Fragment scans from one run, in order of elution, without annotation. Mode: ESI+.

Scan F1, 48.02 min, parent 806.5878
52.0261 <8>
125.0053 <9>
146.9813 <18>
150.1270 <10>
184.0728 <100>
185.0804 <9>
535.7635 <9>
555.3727 <8>
623.5155 <8>
781.5414 <9>

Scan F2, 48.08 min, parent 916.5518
146.9816 <60>
319.2603 <56>
599.4847 <54>
780.5563 <100>
781.5356 <56>
782.5360 <75>
782.5861 <49>
850.5393 <52>
912.5696 <60>
912.6392 <49>

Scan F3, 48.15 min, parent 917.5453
146.9790 <55>
150.1310 <41>
724.4863 <38>
780.5179 <46>
780.6227 <34>
781.5425 <51>
782.5799 <100>
848.5134 <57>
915.5734 <43>
915.6938 <41>

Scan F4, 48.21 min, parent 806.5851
146.9805 <10>
184.0734 <100>
185.0773 <8>
597.5060 <8>
623.4952 <10>
747.4829 <8>
780.5519 <9>
784.5820 <6>
803.5876 <6>
806.5854 <20>

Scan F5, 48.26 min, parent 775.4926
120.9707 <17>
146.9803 <100>
184.0762 <50>
393.2550 <15>
465.2307 <19>
575.4987 <51>
597.4783 <61>
721.4792 <26>
760.5791 <18>
772.5306 <21>

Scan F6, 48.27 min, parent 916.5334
575.5025 <61>
597.4623 <67>
598.4822 <52>
599.4570 <59>
780.5611 <87>
781.5168 <54>
781.5569 <68>
782.5552 <100>
783.6498 <55>
833.7001 <85>

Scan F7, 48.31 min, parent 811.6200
146.9832 <9>
150.1277 <68>
151.1316 <10>
184.0714 <100>
597.4991 <9>
782.5489 <10>
808.5742 <17>
809.4752 <12>
809.5804 <8>
809.6324 <8>

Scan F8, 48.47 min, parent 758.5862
124.9970 <5>
146.9757 <1>
184.0741 <100>
185.0778 <6>
186.0730 <3>
721.4328 <1>
732.5699 <1>
754.5389 <2>
755.5236 <2>
756.5310 <2>

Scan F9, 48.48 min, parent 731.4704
125.0052 <14>
184.0721 <100>
184.1107 <13>
185.0776 <11>
686.4321 <17>
724.9600 <12>
728.4483 <10>
728.5368 <9>
729.4598 <20>
729.5657 <11>

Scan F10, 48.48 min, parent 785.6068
146.9842 <45>
184.0734 <67>
577.5139 <27>
578.5086 <28>
599.5002 <23>
723.4927 <21>
781.5640 <48>
782.5687 <100>
783.5692 <73>
785.6006 <37>

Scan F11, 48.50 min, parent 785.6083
146.9815 <52>
184.0733 <80>
577.5113 <21>
578.5275 <16>
599.4832 <17>
599.5154 <17>
781.5587 <38>
782.5667 <100>
783.5570 <53>
783.5783 <56>

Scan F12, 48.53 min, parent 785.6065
122.0965 <22>
146.9818 <57>
184.0736 <86>
598.4955 <18>
599.5029 <15>
723.5200 <17>
780.5630 <24>
781.5490 <46>
782.5638 <100>
783.5619 <55>

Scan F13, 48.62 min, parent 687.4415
106.0864 <8>
155.1416 <7>
431.3080 <10>
506.6596 <7>
615.2248 <6>
684.7979 <5>
684.8886 <5>
685.4314 <50>
685.5189 <9>
687.4349 <100>

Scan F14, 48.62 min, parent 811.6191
146.9802 <25>
150.1271 <76>
184.0730 <100>
185.0756 <14>
780.5419 <23>
808.5583 <13>
809.4687 <12>
809.5944 <24>
809.6564 <13>
809.9991 <13>

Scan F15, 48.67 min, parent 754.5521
111.0848 <4>
124.9995 <7>
146.9789 <4>
182.8033 <4>
184.0725 <100>
185.0757 <10>
549.4857 <4>
551.4922 <4>
571.4937 <5>
752.5652 <4>

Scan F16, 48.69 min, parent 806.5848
146.9793 <39>
184.0747 <100>
522.3610 <9>
577.5270 <9>
601.5776 <10>
623.5042 <22>
624.5038 <17>
647.5124 <9>
780.5480 <16>
782.5494 <9>

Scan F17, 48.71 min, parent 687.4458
215.1502 <14>
685.3288 <12>
685.4324 <100>
685.5619 <10>
685.6528 <11>

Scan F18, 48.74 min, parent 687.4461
383.3260 <13>
684.2638 <11>
685.0932 <8>
685.1946 <12>
685.4391 <100>

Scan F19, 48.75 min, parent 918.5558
146.9812 <21>
575.4990 <35>
597.4688 <29>
721.4719 <30>
780.5611 <100>
781.5490 <49>
782.5677 <54>
783.5520 <31>
850.5656 <25>
916.5417 <35>

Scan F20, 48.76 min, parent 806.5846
146.9814 <54>
150.1294 <16>
184.0755 <100>
341.3071 <8>
623.4840 <12>
623.5140 <15>
624.4799 <13>
624.5123 <10>
747.4972 <9>
780.5655 <10>

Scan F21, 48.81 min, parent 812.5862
146.9809 <13>
150.1283 <100>
151.1312 <13>
184.0740 <86>
780.5471 <14>
780.5612 <13>
782.5507 <11>
809.5088 <11>
809.9954 <21>
810.6001 <26>

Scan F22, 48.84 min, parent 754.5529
146.9846 <5>
184.0744 <100>
185.0765 <9>
311.2871 <3>
392.3038 <3>
543.3516 <3>
549.4984 <5>
571.4720 <5>
752.5649 <6>
754.5421 <10>

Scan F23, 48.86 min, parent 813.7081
135.1029 <11>
146.9798 <15>
150.1287 <100>
184.0728 <51>
597.4867 <11>
780.5413 <11>
782.5566 <11>
810.5991 <12>
811.6038 <14>
813.7129 <16>

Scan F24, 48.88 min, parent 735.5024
120.0107 <9>
125.0061 <9>
184.0739 <100>
185.0748 <18>
253.0687 <10>
660.8871 <11>
731.4295 <8>
732.5534 <23>
733.4962 <8>
733.5526 <16>

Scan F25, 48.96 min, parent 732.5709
184.0722 <100>
185.0724 <15>
677.4124 <18>
687.4587 <17>
728.5577 <12>
729.5336 <27>
730.4294 <13>
730.5086 <15>
730.5842 <16>
731.0416 <19>

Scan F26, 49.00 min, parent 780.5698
146.9829 <100>
184.0742 <22>
465.2399 <7>
575.5071 <26>
576.5124 <10>
577.5192 <10>
597.4878 <42>
598.4834 <17>
599.5034 <15>
721.4753 <12>

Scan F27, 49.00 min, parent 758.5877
98.9818 <2>
146.9863 <2>
166.0541 <2>
184.0746 <100>
185.0774 <7>
186.0774 <2>
754.5336 <2>
755.5405 <2>
756.5390 <2>
756.5771 <2>

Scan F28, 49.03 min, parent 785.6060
146.9823 <53>
147.9874 <19>
184.0734 <71>
577.5162 <17>
598.4899 <18>
599.4926 <19>
723.4847 <17>
781.5573 <70>
782.5654 <100>
783.5765 <57>

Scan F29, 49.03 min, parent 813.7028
53.9596 <8>
135.0995 <7>
150.1276 <100>
151.1313 <10>
184.0723 <56>
780.5388 <17>
782.5728 <11>
810.6147 <7>
811.5807 <20>
813.6910 <11>

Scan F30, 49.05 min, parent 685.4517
121.1057 <70>
136.0476 <81>
274.1625 <78>
472.7931 <72>
683.2540 <100>

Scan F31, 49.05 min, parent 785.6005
146.9825 <27>
184.0732 <87>
599.4944 <13>
600.5026 <21>
722.4839 <14>
723.4898 <18>
780.5640 <13>
781.5590 <47>
782.5673 <87>
783.5701 <100>

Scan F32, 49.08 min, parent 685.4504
111.1206 <79>
273.1820 <100>
683.2318 <75>
683.9130 <86>

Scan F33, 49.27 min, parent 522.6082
270.3081 <100>
271.3277 <29>
476.3174 <44>
519.3631 <28>
520.4993 <49>

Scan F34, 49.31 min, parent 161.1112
119.0695 <21>
120.0818 <17>
121.0953 <14>
134.0957 <76>
135.1031 <39>
145.0773 <21>
146.0830 <100>
147.0873 <16>
148.1091 <20>
149.1211 <34>

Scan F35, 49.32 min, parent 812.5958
135.1065 <5>
146.9824 <11>
150.1284 <100>
151.1279 <8>
184.0734 <39>
185.0760 <11>
780.5538 <10>
782.5491 <6>
809.5900 <8>
810.6084 <9>

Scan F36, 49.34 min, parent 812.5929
146.9829 <8>
150.1272 <100>
151.1299 <13>
184.0724 <28>
185.0847 <7>
780.5387 <10>
782.5706 <7>
809.9938 <11>
810.5967 <19>
812.5940 <9>

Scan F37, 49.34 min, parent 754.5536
146.9818 <6>
184.0729 <100>
185.0778 <6>
337.2656 <5>
361.2693 <6>
392.3033 <4>
549.4915 <3>
611.5396 <3>
752.5489 <5>
754.5445 <10>

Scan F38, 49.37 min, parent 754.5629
146.9831 <4>
184.0747 <100>
185.0720 <3>
361.2659 <3>
392.2788 <3>
551.4984 <3>
571.4719 <3>
696.4949 <3>
752.5490 <3>
752.5675 <5>

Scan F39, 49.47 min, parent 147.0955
103.9549 <27>
105.9544 <26>
121.9657 <20>
123.9661 <27>
131.9621 <35>
133.9627 <18>
134.0983 <45>
135.1044 <100>
144.9808 <13>
147.0967 <9>

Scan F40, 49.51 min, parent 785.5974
146.9824 <53>
184.0737 <66>
577.5236 <22>
599.5054 <13>
600.4944 <13>
722.4904 <13>
781.5488 <40>
782.5685 <100>
783.5715 <55>
785.5940 <12>

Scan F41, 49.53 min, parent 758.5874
124.9990 <3>
184.0739 <100>
185.0763 <7>
339.3045 <2>
550.4851 <2>
754.4661 <1>
754.5302 <2>
755.6030 <2>
756.5165 <3>
756.5562 <1>

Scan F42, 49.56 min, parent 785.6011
146.9818 <47>
184.0713 <39>
577.5134 <29>
599.4980 <13>
600.4806 <11>
600.5155 <12>
781.5527 <25>
782.5670 <100>
783.5697 <55>
785.5919 <24>

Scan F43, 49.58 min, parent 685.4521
215.1350 <100>
277.1718 <86>
319.2103 <91>
383.2988 <62>
549.4952 <87>
638.1806 <86>
683.2299 <100>

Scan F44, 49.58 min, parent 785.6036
122.0971 <12>
146.9820 <53>
184.0749 <43>
577.5081 <25>
578.5240 <11>
599.4882 <20>
781.5499 <32>
782.5613 <100>
783.5701 <94>
785.5941 <22>

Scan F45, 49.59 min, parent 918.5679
146.9815 <40>
597.4767 <35>
721.4576 <36>
723.4842 <30>
780.5557 <100>
781.5254 <37>
782.5294 <37>
782.5814 <48>
849.5432 <26>
915.6423 <29>

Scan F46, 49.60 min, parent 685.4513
109.9540 <100>
291.2234 <85>
409.3294 <81>
637.2087 <63>
683.2153 <76>
683.4182 <64>

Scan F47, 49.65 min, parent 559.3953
104.1078 <59>
186.1170 <89>
267.8463 <95>
308.9139 <64>
312.8871 <59>
322.8546 <74>
447.3049 <78>
483.3108 <57>
556.3616 <54>
556.5486 <100>

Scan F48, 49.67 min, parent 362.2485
158.9654 <30>
226.9531 <41>
300.8901 <100>
360.3441 <35>

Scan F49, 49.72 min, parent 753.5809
129.0510 <10>
146.9823 <10>
184.0741 <100>
203.1777 <8>
361.2772 <25>
362.2894 <8>
466.3304 <7>
571.4539 <9>
571.4684 <10>
695.4531 <8>

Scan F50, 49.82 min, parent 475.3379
472.3175 <100>
473.3275 <84>

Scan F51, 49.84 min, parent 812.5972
135.1037 <4>
146.9809 <6>
150.1275 <100>
151.1309 <12>
152.1324 <3>
184.0722 <17>
809.4706 <6>
809.9796 <6>
810.5521 <5>
810.5889 <7>

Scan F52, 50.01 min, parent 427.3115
133.0500 <99>
199.0912 <98>
226.9482 <43>
339.8747 <53>
342.8353 <100>
360.8532 <64>
408.7776 <73>

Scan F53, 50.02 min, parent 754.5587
146.9843 <8>
184.0724 <100>
185.0750 <5>
307.2914 <5>
361.2729 <7>
392.3004 <5>
551.4888 <5>
686.4288 <5>
752.5141 <5>
752.5704 <7>

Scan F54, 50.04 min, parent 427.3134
133.0480 <100>
134.0487 <48>
199.0933 <63>
338.8755 <42>
342.8463 <73>
360.8625 <42>
362.8732 <44>
378.8619 <84>
425.2943 <64>

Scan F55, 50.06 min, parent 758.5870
125.0021 <3>
146.9848 <2>
184.0312 <1>
184.0742 <100>
185.0769 <6>
186.0746 <3>
571.4760 <2>
754.5352 <2>
756.5190 <2>
756.5597 <4>

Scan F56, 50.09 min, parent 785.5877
122.0929 <30>
146.9807 <60>
184.0755 <39>
577.5196 <30>
598.4984 <17>
599.5037 <25>
781.5568 <35>
782.5643 <100>
783.5699 <81>
785.5857 <37>

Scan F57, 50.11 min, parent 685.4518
150.1221 <41>
215.1522 <54>
250.1638 <54>
378.3358 <41>
399.2460 <56>
551.7738 <53>
638.1887 <46>
681.5379 <55>
683.2451 <89>
683.2878 <100>

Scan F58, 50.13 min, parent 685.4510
383.3210 <60>
402.1029 <52>
409.3066 <57>
431.3141 <48>
471.9434 <47>
601.6627 <50>
611.2291 <48>
652.3547 <48>
681.5100 <71>
683.2195 <100>

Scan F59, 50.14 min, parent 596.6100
102.0883 <19>
179.0074 <12>
283.2627 <83>
284.2735 <25>
311.2948 <56>
312.3223 <99>
313.3179 <23>
340.3567 <100>
341.3556 <29>
358.3497 <11>

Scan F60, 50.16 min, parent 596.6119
283.2599 <100>
284.2664 <21>
311.2941 <72>
312.3248 <90>
313.3245 <17>
330.3314 <14>
340.3551 <99>
341.3574 <48>
358.3715 <16>
359.3715 <12>

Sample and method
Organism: Homo sapiens
Acquired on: maXis
Study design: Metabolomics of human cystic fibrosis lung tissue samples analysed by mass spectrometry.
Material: lung tissue
Clinical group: cystic fibrosis
Method: maXis instrument
Title: CysticFibrosis LungTissue
Accession: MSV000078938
